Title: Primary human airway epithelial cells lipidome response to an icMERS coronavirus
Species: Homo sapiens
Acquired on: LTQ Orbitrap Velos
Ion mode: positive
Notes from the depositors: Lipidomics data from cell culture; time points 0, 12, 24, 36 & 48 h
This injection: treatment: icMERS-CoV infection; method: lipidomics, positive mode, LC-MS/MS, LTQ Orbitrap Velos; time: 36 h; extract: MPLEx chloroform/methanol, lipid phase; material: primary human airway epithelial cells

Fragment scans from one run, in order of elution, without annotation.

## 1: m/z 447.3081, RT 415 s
431.1917 42
430.3266 20
429.2682 35
413.3139 3
412.4442 4
411.4245 5
405.4888 3
402.1347 6
391.2631 5
389.2679 100
388.2772 7
387.1894 11
384.3860 4
374.3856 3
373.3132 5
368.9997 4
348.2924 9
345.2929 6
333.2132 30
327.2475 5
313.2750 4
311.1512 5
307.1421 3
289.1344 18
271.1615 3
269.3372 3
239.2716 3
237.2522 4

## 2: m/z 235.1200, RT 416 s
218.0703 11
217.1315 100
207.1166 8
193.1042 8
191.1512 3
189.1351 10
179.1183 4
177.0743 7
175.0963 11
161.1343 3
151.1163 3
149.0256 3
135.0246 7
118.1365 3
113.0378 53
85.0496 3

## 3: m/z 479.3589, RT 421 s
470.9916 7
463.2835 2
462.3555 82
461.3798 34
447.2935 3
444.4115 5
443.3661 4
435.2914 2
434.3668 3
432.4427 2
421.3009 13
420.3553 5
419.2409 9
417.4161 3
416.3077 2
405.3763 3
403.3958 8
393.2523 3
392.3007 100
391.3753 8
385.3766 3
366.3971 4
364.3509 5
333.4004 2
292.2584 13
291.3652 2

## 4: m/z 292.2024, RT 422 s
275.2104 85
274.2111 100
264.2608 13
261.3085 10
260.2076 4
256.2722 8
248.2010 7
247.2307 7
246.2210 9
245.1645 4
234.0942 4
232.1705 7
229.2368 5
222.2656 4
218.2379 16
210.2653 5
209.1319 63
205.2031 3
203.1596 5
188.1232 11
184.2079 3
173.2074 4
171.0672 5
170.2009 10
169.1991 8
168.1592 8
152.1359 4
151.1423 8

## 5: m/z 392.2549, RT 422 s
376.2897 40
375.2287 22
374.3561 2
357.3114 3
348.2332 28
347.4221 2
337.0603 8
335.3011 2
333.1996 59
315.2886 2
306.2362 3
293.9686 3
293.1884 100
292.2120 34

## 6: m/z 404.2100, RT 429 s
387.9750 2
387.2189 100
386.2652 27
385.2798 5
369.2715 7
368.1946 6
359.2682 20
358.2960 5
348.1270 5
345.2035 3
344.2161 45
343.3124 5
341.1852 6
330.1877 3
237.1252 2

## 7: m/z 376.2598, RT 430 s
359.1691 16
358.2081 7
341.2061 11
293.2197 4
209.8389 2
209.1185 100
191.0724 14
173.0778 7

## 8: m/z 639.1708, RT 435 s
622.4209 30
621.4346 100
607.4857 21
605.4041 20
604.2452 56
603.0942 25
596.0081 23
595.0736 24
593.6682 26
583.3575 29
581.4760 33
579.3688 93
578.7315 28
565.2851 30
563.3467 47
550.1396 21
545.3925 43
543.5114 27
525.3724 29
495.4497 33
451.1242 22
441.2593 20
439.3531 22
421.4594 23
401.3693 28
357.2728 26
250.1601 29
237.1484 24

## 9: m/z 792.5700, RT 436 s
775.5105 3
694.9144 3
607.6429 100
606.7241 18
605.7314 11

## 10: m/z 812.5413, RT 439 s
795.4954 4
794.6821 4
777.5365 3
726.4269 3
725.5623 100
714.6447 41
645.6942 5
627.6121 76
605.6180 87
530.3818 4
528.3586 3
454.3009 8
207.9430 81

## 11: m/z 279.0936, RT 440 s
261.1854 100
260.1279 4
251.2238 7
243.1313 26
235.1908 6
233.2055 11
222.9155 6
221.1490 24
219.1848 9
217.1765 4
215.1976 4
205.0920 53
201.2054 10
195.1541 5
191.1578 3
189.2390 3
183.1846 4
182.0722 5
181.1461 6
173.2127 3
167.1554 3
163.2069 4
161.0808 8
157.1866 15
149.0877 18
141.1365 6
139.1231 3
123.0900 4

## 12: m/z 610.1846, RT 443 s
418.9955 19
415.0365 8
400.9853 23
359.0297 3
355.0703 100
344.9767 16
326.9655 2
299.0620 49
285.0099 94
281.0515 25
268.9786 4
266.9990 9
239.0951 33
225.0430 6
221.0844 48
167.0555 14
149.0450 41
